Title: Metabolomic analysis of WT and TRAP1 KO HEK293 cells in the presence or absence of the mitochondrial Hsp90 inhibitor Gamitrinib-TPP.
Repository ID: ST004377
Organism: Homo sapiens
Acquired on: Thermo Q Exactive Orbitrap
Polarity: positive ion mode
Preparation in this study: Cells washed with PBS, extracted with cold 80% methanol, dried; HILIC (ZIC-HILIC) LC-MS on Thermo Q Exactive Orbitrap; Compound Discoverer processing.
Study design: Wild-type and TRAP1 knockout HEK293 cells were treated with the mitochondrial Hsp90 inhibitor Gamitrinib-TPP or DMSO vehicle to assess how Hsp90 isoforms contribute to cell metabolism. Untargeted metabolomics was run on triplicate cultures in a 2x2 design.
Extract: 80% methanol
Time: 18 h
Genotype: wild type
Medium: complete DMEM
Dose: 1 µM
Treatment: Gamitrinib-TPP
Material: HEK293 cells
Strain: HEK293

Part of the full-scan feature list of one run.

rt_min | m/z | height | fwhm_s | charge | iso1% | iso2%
12.17 | 168.946 | 1.9e4 | 12 | - | - | -
12.17 | 258.011 | 1.7e4 | 9 | - | - | -
12.17 | 321.914 | 1.6e4 | 8 | - | - | -
12.19 | 322.910 | 5.2e4 | 15 | - | - | -
12.19 | 206.027 | 3.2e4 | 29 | - | - | -
12.19 | 247.004 | 2.7e4 | 15 | - | - | -
12.19 | 182.032 | 2.5e4 | 39 | - | - | -
12.19 | 284.086 | 2.3e4 | 12 | - | - | -
12.19 | 186.995 | 2.2e4 | 10 | - | - | -
12.19 | 183.975 | 1.9e4 | 19 | - | - | -
12.21 | 216.985 | 2.3e5 | 10 | - | - | -
12.21 | 232.140 | 1.5e5 | 19 | - | - | -
12.21 | 104.992 | 7.6e4 | 35 | - | - | -
12.21 | 238.967 | 4.9e4 | 10 | - | - | -
12.21 | 294.962 | 4.9e4 | 10 | - | - | -
12.21 | 232.959 | 4.3e4 | 10 | - | - | -
12.21 | 299.121 | 3.0e4 | 12 | - | - | -
12.21 | 282.035 | 2.6e4 | 13 | - | - | -
12.21 | 193.002 | 2.2e4 | 34 | - | - | -
12.21 | 388.998 | 1.9e4 | 6 | - | - | -
12.21 | 400.887 | 1.7e4 | 10 | - | - | -
12.21 | 398.936 | 1.7e4 | 9 | - | - | -
12.21 | 277.047 | 1.5e4 | 9 | - | - | -
12.23 | 195.003 | 1.3e5 | 13 | - | - | -
12.23 | 298.101 | 7.5e4 | 14 | - | - | -
12.23 | 290.146 | 6.2e4 | 14 | - | - | -
12.23 | 272.980 | 5.6e4 | 12 | - | - | -
12.23 | 126.074 | 4.8e4 | 286 | - | - | -
12.23 | 106.086 | 3.1e4 | 85 | - | - | -
12.23 | 320.958 | 3.1e4 | 10 | - | - | -
12.23 | 250.998 | 2.8e4 | 9 | - | - | -
12.23 | 267.097 | 2.6e4 | 15 | - | - | -
12.23 | 202.071 | 2.0e4 | 19 | - | - | -
12.23 | 302.064 | 2.0e4 | 18 | - | - | -
12.23 | 202.144 | 1.6e4 | 18 | - | - | -
12.23 | 376.954 | 1.6e4 | 8 | - | - | -
12.23 | 128.082 | 1.5e4 | 12 | - | - | -
12.25 | 277.139 | 1.7e5 | 14 | 1 | 10 | -
12.25 | 242.001 | 7.2e4 | 9 | - | - | -
12.25 | 231.041 | 4.0e4 | 10 | - | - | -
12.25 | 392.032 | 3.5e4 | 8 | - | - | -
12.25 | 298.976 | 3.4e4 | 10 | - | - | -
12.25 | 227.064 | 3.3e4 | 9 | - | - | -
12.25 | 140.011 | 3.3e4 | 16 | - | - | -
12.25 | 98.984 | 2.2e4 | 10 | - | - | -
12.25 | 86.024 | 1.9e4 | 19 | - | - | -
12.25 | 414.015 | 1.8e4 | 5 | - | - | -
12.25 | 224.053 | 1.7e4 | 9 | - | - | -
12.27 | 255.064 | 7.2e4 | 14 | - | - | -
12.27 | 235.993 | 6.5e4 | 9 | - | - | -
12.27 | 302.080 | 4.2e4 | 10 | - | - | -
12.27 | 280.028 | 2.2e4 | 8 | - | - | -
12.27 | 417.049 | 2.1e4 | 5 | - | - | -
12.27 | 187.058 | 1.5e4 | 10 | - | - | -
12.29 | 304.161 | 9.0e4 | 14 | - | - | -
12.29 | 214.011 | 5.3e4 | 10 | - | - | -
12.29 | 190.047 | 3.8e4 | 13 | - | - | -
12.29 | 289.020 | 2.9e4 | 10 | - | - | -
12.29 | 116.118 | 2.5e4 | 41 | - | - | -
12.29 | 259.092 | 1.8e4 | 9 | - | - | -
12.29 | 184.108 | 1.8e4 | 30 | - | - | -
12.29 | 231.143 | 1.6e4 | 15 | - | - | -
12.29 | 269.074 | 1.6e4 | 6 | - | - | -
12.29 | 161.092 | 1.5e4 | 25 | - | - | -
12.32 | 261.030 | 2.5e5 | 9 | - | - | -
12.32 | 209.059 | 2.2e5 | 14 | - | - | -
12.32 | 267.038 | 1.2e5 | 9 | - | - | -
12.32 | 428.021 | 4.4e4 | 6 | - | - | -
12.32 | 453.037 | 2.9e4 | 5 | - | - | -
12.32 | 219.134 | 2.6e4 | 14 | - | - | -
12.32 | 263.028 | 2.0e4 | 5 | - | - | -
12.32 | 247.140 | 1.8e4 | 9 | - | - | -
12.32 | 277.989 | 1.8e4 | 7 | - | - | -
12.32 | 150.058 | 1.5e4 | 10 | - | - | -
12.34 | 136.048 | 1.4e5 | 20 | - | - | -
12.34 | 312.002 | 1.1e5 | 9 | - | - | -
12.34 | 406.038 | 9.0e4 | 7 | - | - | -
12.34 | 187.071 | 8.6e4 | 13 | - | - | -
12.34 | 239.069 | 7.6e4 | 19 | - | - | -
12.34 | 142.026 | 7.4e4 | 33 | - | - | -
12.34 | 409.073 | 7.3e4 | 9 | - | - | -
12.34 | 431.055 | 7.1e4 | 7 | - | - | -
12.34 | 478.075 | 4.9e4 | 9 | - | - | -
12.34 | 262.140 | 3.9e4 | 13 | - | - | -
12.34 | 182.081 | 2.3e4 | 38 | - | - | -
12.34 | 152.022 | 2.1e4 | 14 | - | - | -
12.34 | 187.181 | 2.1e4 | 34 | - | - | -
12.34 | 228.098 | 1.9e4 | 9 | - | - | -
12.34 | 158.045 | 1.9e4 | 11 | - | - | -
12.36 | 237.996 | 2.5e5 | 21 | - | - | -
12.36 | 180.087 | 1.1e5 | 56 | - | - | -
12.36 | 384.057 | 5.1e4 | 10 | - | - | -
12.36 | 227.125 | 2.8e4 | 6 | - | - | -
12.36 | 489.025 | 2.5e4 | 7 | - | - | -
12.36 | 541.109 | 2.5e4 | 7 | - | - | -
12.36 | 164.107 | 2.4e4 | 34 | - | - | -
12.36 | 113.046 | 2.0e4 | 41 | - | - | -
12.38 | 456.092 | 1.3e5 | 14 | 1 | 17 | -
12.38 | 505.027 | 8.1e4 | 17 | - | - | -
12.38 | 261.120 | 7.2e4 | 36 | - | - | -
